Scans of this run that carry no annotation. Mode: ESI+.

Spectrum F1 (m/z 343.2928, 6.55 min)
Mz = { 341.362, 298.316, 297.302, 296.300, 265.277, 264.275, 240.235, 184.076, 125.001, 123.119, 95.088, 86.099 };
RelativeIntensity = { 10, 3, 18, 100, 7, 30, 9, 49, 12, 3, 4, 9 };

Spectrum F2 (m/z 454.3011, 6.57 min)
Mz = { 435.198, 315.285, 314.282, 313.280, 282.286, 279.298, 257.253, 155.014, 140.071, 100.077, 98.987, 97.104, 95.088, 71.087 };
RelativeIntensity = { 4, 6, 25, 100, 12, 9, 5, 9, 6, 4, 5, 5, 5, 5 };

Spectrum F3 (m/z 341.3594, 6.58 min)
Mz = { 341.359, 322.319, 298.304, 297.303, 296.301, 264.272, 240.237, 239.235, 184.076, 125.002, 95.085 };
RelativeIntensity = { 10, 2, 3, 11, 100, 17, 6, 2, 31, 10, 2 };

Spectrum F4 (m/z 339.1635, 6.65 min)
Mz = { 339.165, 297.299, 296.299, 264.272, 184.077, 142.942 };
RelativeIntensity = { 38, 6, 30, 7, 6, 100 };

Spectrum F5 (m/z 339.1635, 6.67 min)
Mz = { 339.163, 337.327, 296.301, 264.269, 184.078, 176.936, 144.935, 142.941, 86.097 };
RelativeIntensity = { 63, 7, 18, 8, 9, 5, 4, 100, 4 };

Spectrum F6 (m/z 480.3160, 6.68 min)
Mz = { 341.302, 340.299, 339.295, 313.278, 310.317, 309.302, 308.301, 265.259, 216.068, 164.987, 155.011, 149.135, 135.119, 95.087 };
RelativeIntensity = { 2, 24, 100, 8, 3, 5, 15, 3, 3, 6, 5, 2, 3, 3 };

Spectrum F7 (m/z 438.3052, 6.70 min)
Mz = { 438.306, 420.293, 364.268, 285.304, 284.300, 267.292, 266.289, 155.013, 98.986 };
RelativeIntensity = { 8, 5, 6, 6, 27, 26, 100, 6, 2 };

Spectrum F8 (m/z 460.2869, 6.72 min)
Mz = { 418.248, 417.243, 370.171, 369.165, 352.160, 337.278, 195.007, 190.956, 176.995, 172.946, 154.935, 138.921, 136.925, 98.987 };
RelativeIntensity = { 15, 100, 16, 13, 11, 15, 16, 13, 25, 17, 14, 13, 21, 12 };

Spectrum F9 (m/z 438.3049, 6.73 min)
Mz = { 438.304, 420.291, 364.265, 285.302, 284.300, 267.293, 266.289, 155.014, 98.986, 95.088, 84.083 };
RelativeIntensity = { 6, 4, 4, 5, 26, 20, 100, 9, 7, 2, 3 };

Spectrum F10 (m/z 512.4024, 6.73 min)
Mz = { 512.403, 429.321, 425.193, 327.295, 314.299, 313.298, 312.295, 272.267, 256.242, 255.235, 184.076, 131.004, 123.120, 102.094 };
RelativeIntensity = { 23, 6, 4, 7, 4, 22, 100, 4, 5, 43, 14, 4, 10, 11 };

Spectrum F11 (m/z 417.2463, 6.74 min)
Mz = { 387.180, 371.771, 371.273, 369.167, 351.154, 333.145, 271.195, 190.957, 172.946, 155.012, 154.934, 136.924, 119.087, 98.986 };
RelativeIntensity = { 15, 6, 6, 48, 14, 32, 8, 31, 53, 11, 85, 100, 7, 7 };

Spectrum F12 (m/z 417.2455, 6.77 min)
Mz = { 387.181, 371.269, 370.173, 369.168, 362.265, 351.155, 333.145, 264.272, 190.957, 180.961, 172.945, 162.951, 154.935, 136.924 };
RelativeIntensity = { 9, 14, 8, 45, 22, 19, 26, 14, 28, 12, 52, 8, 60, 100 };

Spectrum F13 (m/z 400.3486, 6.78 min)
Mz = { 400.348, 342.276, 341.275, 297.305, 296.300, 283.269, 257.254, 239.239, 184.077, 144.104, 95.086, 86.034, 85.031 };
RelativeIntensity = { 76, 4, 18, 2, 11, 4, 2, 8, 3, 16, 4, 5, 100 };

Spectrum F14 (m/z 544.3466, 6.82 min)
Mz = { 544.347, 486.274, 485.271, 441.244, 362.262, 341.180, 339.298, 264.271, 216.862, 184.077, 146.984, 105.112, 104.109, 86.099 };
RelativeIntensity = { 21, 29, 100, 3, 2, 2, 13, 2, 3, 6, 28, 2, 34, 4 };

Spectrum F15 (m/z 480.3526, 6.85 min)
Mz = { 480.352, 240.103, 185.080, 184.077, 181.029, 166.066, 125.002, 105.113, 104.109, 86.099 };
RelativeIntensity = { 69, 23, 5, 100, 30, 10, 42, 4, 88, 19 };

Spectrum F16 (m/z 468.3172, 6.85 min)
Mz = { 465.332, 447.313, 391.288, 328.298, 327.296, 312.325, 311.319, 310.316, 294.312, 293.309, 292.304, 246.981, 155.011, 98.986 };
RelativeIntensity = { 10, 10, 8, 5, 12, 5, 29, 8, 22, 100, 29, 5, 5, 9 };

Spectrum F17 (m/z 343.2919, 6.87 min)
Mz = { 265.277, 264.273, 256.262, 240.234, 185.081, 184.077, 166.066, 125.004, 104.108, 95.088, 93.072, 86.100 };
RelativeIntensity = { 11, 63, 4, 7, 4, 100, 6, 19, 3, 4, 4, 8 };

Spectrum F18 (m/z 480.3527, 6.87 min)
Mz = { 480.351, 371.270, 362.771, 310.316, 240.239, 240.102, 185.079, 184.077, 181.031, 166.065, 125.003, 105.113, 104.109, 86.099 };
RelativeIntensity = { 67, 8, 7, 16, 9, 18, 8, 100, 19, 7, 52, 9, 95, 24 };

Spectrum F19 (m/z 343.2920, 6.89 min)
Mz = { 303.238, 265.277, 264.273, 240.241, 191.143, 185.080, 184.077, 125.003, 86.098, 83.086 };
RelativeIntensity = { 4, 12, 68, 4, 4, 8, 100, 28, 13, 3 };

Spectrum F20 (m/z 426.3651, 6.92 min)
Mz = { 426.365, 368.291, 367.290, 297.210, 269.176, 265.258, 247.244, 184.075, 144.105, 121.103, 109.104, 95.088, 86.034, 85.030 };
RelativeIntensity = { 81, 3, 12, 3, 4, 3, 3, 4, 22, 4, 5, 5, 3, 100 };

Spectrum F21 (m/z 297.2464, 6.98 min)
Mz = { 297.242, 173.134, 165.136, 147.121, 135.118, 131.088, 119.088, 115.037, 114.027, 109.104, 99.083, 95.090, 93.071, 81.072 };
RelativeIntensity = { 100, 4, 4, 14, 4, 5, 5, 4, 5, 6, 6, 11, 8, 6 };

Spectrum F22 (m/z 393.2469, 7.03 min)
Mz = { 371.269, 362.266, 264.271, 258.047, 240.037, 198.972, 184.075, 180.962, 162.950, 155.013, 136.934, 98.987, 95.088, 86.099 };
RelativeIntensity = { 13, 27, 37, 13, 8, 17, 20, 22, 47, 100, 9, 44, 17, 7 };

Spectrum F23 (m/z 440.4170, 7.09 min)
Mz = { 440.417, 341.331, 340.327, 339.295, 301.299, 300.294, 284.271, 283.268, 184.173, 155.013, 123.119, 102.093, 85.067, 84.082 };
RelativeIntensity = { 48, 23, 100, 3, 3, 15, 14, 68, 3, 3, 5, 10, 3, 3 };

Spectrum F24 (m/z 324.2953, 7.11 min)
Mz = { 282.284, 265.278, 264.273, 253.275, 252.272, 96.086, 95.089, 93.073, 82.068, 81.058, 79.056 };
RelativeIntensity = { 3, 13, 100, 2, 11, 3, 2, 3, 6, 3, 3 };

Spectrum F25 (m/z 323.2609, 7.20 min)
Mz = { 323.259, 321.333, 186.225, 107.089, 97.105, 95.087, 81.073 };
RelativeIntensity = { 10, 100, 44, 9, 12, 10, 9 };

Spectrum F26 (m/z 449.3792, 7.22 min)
Mz = { 449.379, 393.375, 392.376, 391.373, 348.323, 347.317, 346.314, 325.336, 324.332, 127.057, 126.055 };
RelativeIntensity = { 78, 4, 32, 100, 2, 18, 58, 12, 49, 3, 36 };

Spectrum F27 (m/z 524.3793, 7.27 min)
Mz = { 524.378, 506.368, 341.311, 258.115, 185.080, 184.077, 125.002, 104.109, 86.098 };
RelativeIntensity = { 20, 6, 4, 2, 7, 100, 6, 24, 4 };

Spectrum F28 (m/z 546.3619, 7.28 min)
Mz = { 546.362, 489.293, 488.291, 487.287, 443.260, 342.314, 341.310, 146.985, 105.112, 104.109, 86.099 };
RelativeIntensity = { 16, 4, 29, 100, 2, 4, 15, 16, 2, 26, 3 };

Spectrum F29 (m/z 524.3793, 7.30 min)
Mz = { 524.378, 506.368, 341.310, 258.114, 185.080, 184.077, 125.002, 104.109, 86.098 };
RelativeIntensity = { 15, 5, 4, 2, 7, 100, 6, 24, 5 };

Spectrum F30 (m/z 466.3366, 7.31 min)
Mz = { 466.336, 449.328, 448.325, 392.299, 313.335, 312.332, 296.328, 295.324, 294.320, 155.013, 98.986 };
RelativeIntensity = { 9, 2, 7, 6, 6, 27, 2, 25, 100, 6, 3 };

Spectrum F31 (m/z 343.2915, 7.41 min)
Mz = { 341.270, 265.276, 264.272, 240.236, 236.244, 185.078, 184.076, 125.002, 98.987, 95.088, 91.057, 86.099, 82.067 };
RelativeIntensity = { 3, 10, 69, 3, 4, 7, 100, 25, 3, 4, 3, 10, 4 };

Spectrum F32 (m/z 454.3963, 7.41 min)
Mz = { 454.395, 395.326, 339.259, 293.289, 284.204, 283.197, 241.149, 163.151, 144.103, 109.104, 85.031, 79.056 };
RelativeIntensity = { 100, 5, 2, 7, 3, 3, 2, 6, 15, 3, 70, 2 };

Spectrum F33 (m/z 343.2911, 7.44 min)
Mz = { 265.276, 264.273, 186.080, 185.079, 184.077, 125.001, 109.102, 86.098, 86.062, 82.067 };
RelativeIntensity = { 11, 62, 2, 4, 100, 26, 3, 20, 2, 7 };

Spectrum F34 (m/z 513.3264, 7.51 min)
Mz = { 511.407, 510.398, 367.195, 342.315, 341.311, 264.273, 256.267, 184.076, 173.021, 166.064, 164.987, 155.016, 125.003, 104.110 };
RelativeIntensity = { 10, 39, 7, 20, 100, 12, 6, 58, 7, 8, 15, 13, 15, 45 };

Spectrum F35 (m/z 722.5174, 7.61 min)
Mz = { 722.517, 680.479, 679.477, 667.494, 666.493, 586.535, 585.532, 543.503, 542.497, 279.272, 184.076, 164.010, 146.984, 120.969 };
RelativeIntensity = { 16, 7, 14, 26, 87, 11, 36, 27, 100, 7, 42, 15, 18, 7 };

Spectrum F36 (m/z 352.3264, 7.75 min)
Mz = { 265.276, 264.272, 236.245, 230.142, 185.079, 184.076, 166.065, 148.089, 125.002, 95.088, 93.071, 86.099, 82.067, 75.029 };
RelativeIntensity = { 16, 67, 4, 5, 5, 100, 3, 3, 22, 6, 3, 7, 5, 3 };

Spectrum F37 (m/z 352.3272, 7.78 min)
Mz = { 292.303, 265.274, 264.273, 256.262, 236.241, 185.078, 184.076, 125.003, 121.104, 95.088, 86.098, 83.084, 82.067 };
RelativeIntensity = { 5, 8, 64, 2, 3, 5, 100, 16, 2, 8, 4, 2, 3 };

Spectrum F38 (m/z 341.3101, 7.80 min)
Mz = { 341.314, 265.273, 264.273, 184.077, 125.003, 93.071, 86.099 };
RelativeIntensity = { 5, 11, 47, 100, 12, 6, 7 };

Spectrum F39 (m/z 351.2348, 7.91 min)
Mz = { 349.194, 331.222, 313.210, 295.199, 265.274, 264.273, 239.086, 223.054, 184.077, 131.002, 125.001, 121.105, 112.994, 86.099 };
RelativeIntensity = { 5, 14, 18, 10, 10, 89, 10, 6, 100, 10, 15, 5, 6, 10 };

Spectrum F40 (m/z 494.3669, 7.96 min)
Mz = { 494.368, 476.360, 421.332, 420.326, 341.363, 340.363, 324.358, 323.354, 322.352, 155.012, 98.985 };
RelativeIntensity = { 10, 7, 3, 6, 4, 22, 3, 21, 100, 6, 2 };

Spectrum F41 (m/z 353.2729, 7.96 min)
Mz = { 314.307, 297.299, 296.300, 284.296, 268.307, 265.275, 264.273, 230.142, 185.079, 184.077, 148.088, 125.001, 86.100, 82.066 };
RelativeIntensity = { 7, 7, 42, 6, 5, 19, 61, 10, 7, 100, 5, 15, 10, 8 };

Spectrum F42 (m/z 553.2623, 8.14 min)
Mz = { 553.262, 551.641, 550.634, 478.339, 419.189, 341.178, 199.137, 184.075, 119.090, 109.101 };
RelativeIntensity = { 100, 6, 12, 2, 5, 2, 2, 3, 2, 2 };

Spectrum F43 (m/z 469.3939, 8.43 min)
Mz = { 467.432, 467.392, 466.381, 466.242, 433.374, 415.359, 265.255, 184.075, 149.133, 140.071, 109.103 };
RelativeIntensity = { 33, 58, 100, 44, 61, 60, 33, 94, 33, 48, 71 };

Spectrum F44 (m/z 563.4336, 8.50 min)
Mz = { 563.431, 561.447, 423.390, 341.258, 340.257, 339.255, 248.175, 247.169, 184.076, 125.001, 104.109, 86.098 };
RelativeIntensity = { 28, 6, 5, 2, 20, 100, 5, 13, 30, 7, 45, 3 };

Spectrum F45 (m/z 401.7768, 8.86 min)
Mz = { 388.769, 311.295, 288.169, 285.030, 283.037, 270.015, 258.004, 255.990, 212.065, 202.039, 185.077, 184.076, 125.001, 86.097 };
RelativeIntensity = { 4, 5, 5, 4, 5, 11, 6, 4, 5, 7, 5, 100, 8, 11 };

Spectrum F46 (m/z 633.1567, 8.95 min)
Mz = { 633.155, 631.491, 361.032, 358.072, 357.071, 356.072, 355.072, 301.063, 300.062, 299.071, 287.009, 225.050, 223.068, 184.075 };
RelativeIntensity = { 100, 15, 8, 4, 19, 12, 7, 5, 5, 6, 5, 6, 12, 5 };

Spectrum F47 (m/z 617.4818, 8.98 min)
Mz = { 617.481, 615.465, 540.008, 520.516, 339.254, 282.281, 265.276, 264.271, 252.273, 186.080, 168.068, 139.059, 138.057, 126.056 };
RelativeIntensity = { 84, 15, 15, 9, 15, 18, 23, 100, 7, 7, 21, 8, 69, 11 };

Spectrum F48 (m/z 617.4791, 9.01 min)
Mz = { 617.481, 615.588, 615.465, 540.012, 477.998, 339.255, 338.242, 337.240, 282.286, 265.276, 264.270, 252.273, 168.068, 138.057 };
RelativeIntensity = { 100, 6, 25, 13, 6, 11, 6, 35, 7, 14, 37, 8, 11, 27 };

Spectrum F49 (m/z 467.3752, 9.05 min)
Mz = { 467.375, 184.075, 95.085 };
RelativeIntensity = { 100, 12, 3 };

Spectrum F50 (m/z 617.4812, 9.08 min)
Mz = { 617.482, 615.587, 615.469, 614.496, 558.019, 540.011, 477.989, 455.992, 393.975, 340.257, 339.252, 337.237, 331.950, 264.272 };
RelativeIntensity = { 100, 5, 21, 4, 8, 17, 6, 4, 6, 4, 22, 13, 5, 3 };

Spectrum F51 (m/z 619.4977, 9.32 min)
Mz = { 619.496, 617.521, 617.481, 616.573, 606.627, 558.023, 540.012, 477.994, 475.995, 455.989, 413.981, 340.258, 339.254, 236.240 };
RelativeIntensity = { 100, 18, 22, 17, 15, 15, 67, 24, 17, 16, 10, 10, 68, 9 };

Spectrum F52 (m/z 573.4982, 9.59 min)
Mz = { 573.499, 571.562, 571.471, 570.564, 570.463, 559.474, 536.513, 516.453, 515.450, 417.368, 284.296, 137.058, 123.044, 95.089 };
RelativeIntensity = { 100, 3, 24, 4, 2, 2, 4, 5, 8, 2, 2, 2, 2, 4 };

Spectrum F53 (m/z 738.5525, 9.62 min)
Mz = { 738.555, 680.505, 603.539, 601.524, 600.543, 599.546, 597.490, 577.521, 556.509, 551.510, 308.296, 184.075, 164.010, 120.968 };
RelativeIntensity = { 100, 2, 7, 4, 1, 4, 1, 2, 1, 1, 2, 12, 4, 1 };

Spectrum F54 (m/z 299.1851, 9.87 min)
Mz = { 299.187, 297.239, 282.276, 127.034, 114.029 };
RelativeIntensity = { 10, 100, 7, 5, 7 };

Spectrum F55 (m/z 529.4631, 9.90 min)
Mz = { 529.464, 527.442, 527.272, 527.209, 137.060, 123.084, 123.044 };
RelativeIntensity = { 100, 19, 5, 5, 6, 4, 4 };

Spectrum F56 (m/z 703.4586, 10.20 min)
Mz = { 703.460, 701.576, 701.423, 700.601, 700.485, 700.423, 669.230, 668.252, 667.242, 651.214, 563.544, 339.291, 185.079, 184.075 };
RelativeIntensity = { 10, 10, 13, 5, 6, 31, 4, 5, 46, 11, 8, 5, 4, 100 };

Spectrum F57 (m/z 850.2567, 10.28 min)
Mz = { 445.123, 430.091, 429.091, 372.106, 371.103, 359.031, 357.071, 356.073, 355.072, 341.020, 299.065, 285.012, 281.054, 223.065 };
RelativeIntensity = { 12, 9, 21, 13, 32, 29, 20, 31, 100, 14, 28, 15, 14, 20 };

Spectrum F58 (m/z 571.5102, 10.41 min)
Mz = { 571.509, 569.494, 569.333, 568.481, 553.544, 552.538, 550.521, 534.522, 284.298, 268.269, 266.284, 255.123, 223.095, 221.119 };
RelativeIntensity = { 100, 7, 2, 2, 3, 4, 2, 3, 6, 1, 1, 1, 1, 1 };

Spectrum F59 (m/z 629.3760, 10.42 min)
Mz = { 629.376, 627.535, 626.534, 586.534, 585.533, 575.548, 573.522, 571.508, 355.071, 254.106, 223.068, 193.083, 181.086 };
RelativeIntensity = { 100, 87, 7, 5, 22, 5, 8, 13, 24, 7, 5, 5, 8 };

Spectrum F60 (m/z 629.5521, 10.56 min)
Mz = { 629.555, 627.627, 627.534, 627.406, 627.359, 626.508, 612.539, 571.500, 355.069, 285.010, 253.143, 193.081, 181.085 };
RelativeIntensity = { 100, 3, 19, 3, 4, 6, 5, 5, 4, 4, 3, 3, 4 };

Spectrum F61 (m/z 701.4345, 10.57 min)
Mz = { 699.596, 699.470, 698.668, 698.622, 698.577, 648.383, 647.378, 646.374, 645.371, 339.293, 299.068, 228.149, 223.067, 184.075 };
RelativeIntensity = { 15, 3, 3, 6, 2, 3, 11, 43, 100, 5, 3, 2, 4, 12 };

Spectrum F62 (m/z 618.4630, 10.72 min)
Mz = { 616.583, 616.533, 615.578, 615.524, 562.510, 561.509, 560.505, 558.017, 540.013, 477.990, 455.990, 80.949 };
RelativeIntensity = { 3, 7, 8, 9, 6, 35, 100, 4, 8, 3, 2, 14 };

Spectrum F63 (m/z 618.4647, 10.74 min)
Mz = { 616.580, 616.543, 616.493, 615.581, 615.535, 562.512, 561.510, 560.505, 558.019, 540.010, 477.989, 455.993, 123.083, 80.949 };
RelativeIntensity = { 8, 9, 6, 12, 23, 5, 31, 100, 5, 14, 7, 5, 4, 6 };

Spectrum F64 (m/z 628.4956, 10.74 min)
Mz = { 626.487, 625.520, 562.508, 561.511, 560.503, 181.084, 123.044 };
RelativeIntensity = { 6, 10, 6, 40, 100, 8, 11 };

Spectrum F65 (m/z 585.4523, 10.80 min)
Mz = { 585.455, 583.516, 583.474, 566.560, 283.288, 251.091, 123.117, 123.042 };
RelativeIntensity = { 100, 23, 21, 16, 15, 17, 15, 24 };

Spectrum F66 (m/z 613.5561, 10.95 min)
Mz = { 613.557, 611.595, 611.537, 611.445, 611.377, 283.272, 223.096, 195.103, 123.043 };
RelativeIntensity = { 100, 1, 4, 1, 1, 2, 1, 1, 1 };

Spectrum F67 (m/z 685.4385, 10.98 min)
Mz = { 685.438, 562.524 };
RelativeIntensity = { 100, 1 };

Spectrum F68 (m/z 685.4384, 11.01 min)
Mz = { 685.438 };
RelativeIntensity = { 100 };

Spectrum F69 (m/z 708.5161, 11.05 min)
Mz = { 706.814, 706.670, 706.630, 706.483, 706.141, 705.525, 664.454, 663.457, 608.405, 607.394, 552.339, 551.332, 496.276, 495.268 };
RelativeIntensity = { 54, 22, 22, 32, 31, 21, 36, 54, 20, 71, 52, 100, 27, 94 };

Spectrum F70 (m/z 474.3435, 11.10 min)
Mz = { 474.342, 472.313, 471.373, 209.052, 208.044, 195.114, 191.073, 123.043 };
RelativeIntensity = { 100, 5, 5, 7, 15, 4, 5, 8 };

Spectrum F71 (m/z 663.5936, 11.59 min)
Mz = { 663.594, 661.567, 661.477, 660.585, 643.657, 439.199, 311.301, 286.313, 241.189, 223.100, 158.965 };
RelativeIntensity = { 100, 3, 6, 3, 3, 4, 3, 3, 3, 4, 4 };

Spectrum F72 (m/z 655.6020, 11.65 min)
Mz = { 655.599, 653.591, 653.552, 653.380, 615.441, 591.494, 311.297, 297.287, 181.085 };
RelativeIntensity = { 100, 6, 3, 3, 5, 2, 3, 2, 3 };

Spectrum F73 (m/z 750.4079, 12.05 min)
Mz = { 713.389, 712.384, 711.381, 710.385, 709.381, 361.274 };
RelativeIntensity = { 3, 20, 51, 50, 100, 2 };

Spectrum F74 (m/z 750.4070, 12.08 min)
Mz = { 713.387, 712.383, 711.381, 710.384, 709.381 };
RelativeIntensity = { 3, 19, 53, 50, 100 };

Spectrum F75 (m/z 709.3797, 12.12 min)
Mz = { 709.382, 707.485, 706.620, 706.441, 706.386, 694.357, 693.357, 670.475, 667.434, 569.451, 566.516, 565.507, 185.073, 184.074 };
RelativeIntensity = { 100, 5, 7, 6, 4, 4, 6, 4, 4, 4, 5, 4, 6, 45 };

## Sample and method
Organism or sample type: Homo sapiens
Instrument: maXis
Time: time point 2
Extract: methanol
Material: saliva
Treatment: after tooth brushing
Project: SEED - Saliva Metabolomics
Repository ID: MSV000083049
